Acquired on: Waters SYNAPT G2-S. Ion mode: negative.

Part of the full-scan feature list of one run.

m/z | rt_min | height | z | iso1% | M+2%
445.278 | 7.37 | 7.8e2 | - | - | -
371.241 | 7.37 | 6.1e2 | - | - | -
495.257 | 7.43 | 1.6e3 | 1 | 29 | -
433.278 | 7.43 | 1.4e3 | - | - | -
481.277 | 7.43 | 1.2e3 | 1 | 32 | -
307.152 | 7.43 | 9.9e2 | - | - | -
165.979 | 7.43 | 3.8e2 | - | - | -
467.224 | 7.51 | 1.9e3 | - | - | -
353.198 | 7.51 | 1.3e3 | - | - | -
291.158 | 7.51 | 1.1e3 | - | - | -
197.154 | 7.51 | 1.1e3 | - | - | -
328.158 | 7.51 | 1.0e3 | - | - | -
457.277 | 7.51 | 8.7e2 | - | - | -
377.232 | 7.51 | 8.0e2 | - | - | -
187.133 | 7.51 | 5.7e2 | - | - | -
355.211 | 7.51 | 4.8e2 | - | - | -
539.239 | 7.51 | 3.3e2 | - | - | -
212.001 | 7.51 | 2.7e2 | - | - | -
269.174 | 7.56 | 1.8e3 | - | - | -
459.257 | 7.56 | 1.5e3 | - | - | -
493.240 | 7.56 | 1.5e3 | 1 | 21 | -
461.272 | 7.56 | 7.8e2 | - | - | -
358.168 | 7.56 | 4.2e2 | - | - | -
289.140 | 7.56 | 3.2e2 | - | - | -
363.215 | 7.56 | 2.5e2 | - | - | -
183.138 | 7.64 | 2.5e3 | - | - | -
535.251 | 7.64 | 1.7e3 | - | - | -
591.351 | 7.64 | 1.6e3 | - | - | -
257.175 | 7.64 | 1.5e3 | - | - | -
463.194 | 7.64 | 1.2e3 | - | - | -
593.365 | 7.64 | 7.4e2 | - | - | -
337.200 | 7.64 | 5.0e2 | - | - | -
289.617 | 7.64 | 3.2e2 | - | - | -
541.263 | 7.64 | 2.6e2 | - | - | -
381.225 | 7.70 | 2.4e3 | - | - | -
209.154 | 7.70 | 2.3e3 | - | - | -
425.252 | 7.70 | 1.9e3 | - | - | -
361.221 | 7.70 | 1.8e3 | - | - | -
473.271 | 7.70 | 1.8e3 | - | - | -
469.278 | 7.70 | 1.5e3 | - | - | -
489.209 | 7.70 | 7.9e2 | - | - | -
211.169 | 7.70 | 7.3e2 | - | - | -
195.906 | 7.70 | 5.4e2 | - | - | -
459.294 | 7.70 | 5.1e2 | - | - | -
191.143 | 7.70 | 4.2e2 | - | - | -
246.577 | 7.70 | 3.8e2 | - | - | -
385.187 | 7.70 | 2.3e2 | - | - | -
397.184 | 7.76 | 1.8e3 | - | - | -
347.206 | 7.76 | 9.1e2 | - | - | -
221.154 | 7.76 | 7.1e2 | - | - | -
305.174 | 7.76 | 4.4e2 | - | - | -
383.206 | 7.76 | 3.0e2 | - | - | -
525.266 | 7.76 | 2.7e2 | - | - | -
239.902 | 7.76 | 2.2e2 | - | - | -
419.240 | 7.76 | 1.8e2 | - | - | -
288.617 | 7.84 | 2.0e3 | - | - | -
379.210 | 7.84 | 8.6e2 | - | - | -
315.252 | 7.84 | 5.7e2 | - | - | -
520.903 | 7.84 | 2.6e2 | - | - | -
279.613 | 7.90 | 1.7e3 | 2 | 22 | -
591.348 | 7.90 | 1.4e3 | - | - | -
483.292 | 7.90 | 7.0e2 | - | - | -
473.307 | 7.90 | 5.7e2 | - | - | -
280.610 | 7.90 | 3.4e2 | - | - | -
465.208 | 7.97 | 1.6e3 | - | - | -
295.189 | 7.97 | 3.9e2 | - | - | -
271.189 | 8.03 | 5.7e2 | - | - | -
281.120 | 8.03 | 2.2e2 | - | - | -
311.221 | 8.11 | 2.6e2 | - | - | -
353.194 | 8.11 | 1.4e2 | - | - | -
271.063 | 8.17 | 1.1e3 | - | - | -
241.178 | 8.17 | 5.7e2 | - | - | -
283.189 | 8.17 | 4.6e2 | - | - | -
361.164 | 8.17 | 3.8e2 | - | - | -
256.845 | 8.17 | 3.2e2 | - | - | -
101.941 | 8.17 | 1.9e2 | - | - | -
258.913 | 8.23 | 2.8e2 | - | - | -
157.931 | 8.23 | 1.3e2 | - | - | -
393.169 | 8.30 | 1.2e3 | 1 | 30 | -
323.188 | 8.30 | 4.3e2 | - | - | -
387.235 | 8.30 | 2.3e2 | - | - | -
398.885 | 8.30 | 2.1e2 | - | - | -
150.915 | 8.36 | 5.1e2 | - | - | -
425.288 | 8.36 | 1.6e2 | - | - | -
154.947 | 8.44 | 2.0e2 | - | - | -
295.136 | 8.58 | 4.0e2 | - | - | -
264.935 | 8.58 | 1.7e2 | - | - | -
529.302 | 8.63 | 6.6e2 | - | - | -
295.226 | 8.69 | 1.9e3 | - | - | -
271.227 | 8.69 | 7.5e2 | - | - | -
272.229 | 8.69 | 2.7e2 | - | - | -
184.875 | 8.69 | 2.0e2 | - | - | -
224.062 | 8.77 | 4.8e2 | - | - | -
381.231 | 8.77 | 2.7e2 | - | - | -
431.188 | 8.77 | 2.3e2 | - | - | -
313.236 | 8.83 | 7.0e2 | - | - | -
251.131 | 8.83 | 5.6e2 | - | - | -
196.903 | 8.83 | 3.0e2 | - | - | -
231.930 | 8.83 | 2.2e2 | - | - | -
421.222 | 8.83 | 1.7e2 | - | - | -
